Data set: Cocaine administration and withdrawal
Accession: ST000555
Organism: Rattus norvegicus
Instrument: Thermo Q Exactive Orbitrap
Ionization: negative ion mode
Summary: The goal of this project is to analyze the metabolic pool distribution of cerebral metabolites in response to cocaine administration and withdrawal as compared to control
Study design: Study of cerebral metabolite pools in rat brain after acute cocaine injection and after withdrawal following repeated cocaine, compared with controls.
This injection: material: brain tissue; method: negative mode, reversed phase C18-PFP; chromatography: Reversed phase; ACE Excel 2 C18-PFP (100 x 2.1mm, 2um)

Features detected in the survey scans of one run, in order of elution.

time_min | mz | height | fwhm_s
0.79 | 427.0 | 9.1e4 | 2
0.81 | 503.1 | 1.9e6 | 2
0.81 | 677.1 | 1.8e5 | 2
0.81 | 341.0 | 8.1e4 | 2
0.81 | 256.2 | 4.0e4 | 2
0.81 | 383.2 | 4.0e4 | 2
0.82 | 389.1 | 1.1e5 | 2
0.84 | 266.0 | 8.7e4 | 2
0.84 | 116.0 | 4.1e5 | 2
0.84 | 222.1 | 4.6e4 | 2
0.85 | 179.0 | 1.5e5 | 2
0.86 | 665.0 | 1.0e6 | 2
0.87 | 304.0 | 1.2e5 | 2
0.87 | 151.0 | 1.9e5 | 2
0.87 | 817.0 | 8.2e4 | 2
0.87 | 235.1 | 6.3e4 | 2
0.91 | 415.2 | 1.8e5 | 3
0.93 | 862.0 | 2.3e5 | 2
0.94 | 196.0 | 4.9e5 | 2
0.94 | 393.1 | 8.7e4 | 2
0.95 | 283.1 | 1.1e5 | 2
0.95 | 201.1 | 5.0e4 | 3
0.96 | 123.0 | 4.6e4 | 2
0.97 | 305.0 | 4.3e4 | 2
0.99 | 181.0 | 1.7e5 | 2
1.00 | 192.0 | 2.3e5 | 2
1.00 | 148.0 | 1.1e5 | 3
1.00 | 147.0 | 5.2e4 | 2
1.02 | 827.1 | 1.2e6 | 5
1.02 | 349.2 | 3.9e4 | 2
1.03 | 978.9 | 1.5e5 | 2
1.04 | 151.0 | 4.6e5 | 2
1.04 | 405.1 | 4.8e4 | 2
1.06 | 357.1 | 4.7e4 | 3
1.09 | 183.0 | 5.9e4 | 5
1.09 | 122.0 | 4.6e4 | 2
1.17 | 989.1 | 1.3e6 | 2
1.17 | 494.2 | 5.0e4 | 2
1.19 | 135.0 | 3.8e4 | 3
1.20 | 180.0 | 9.8e4 | 2
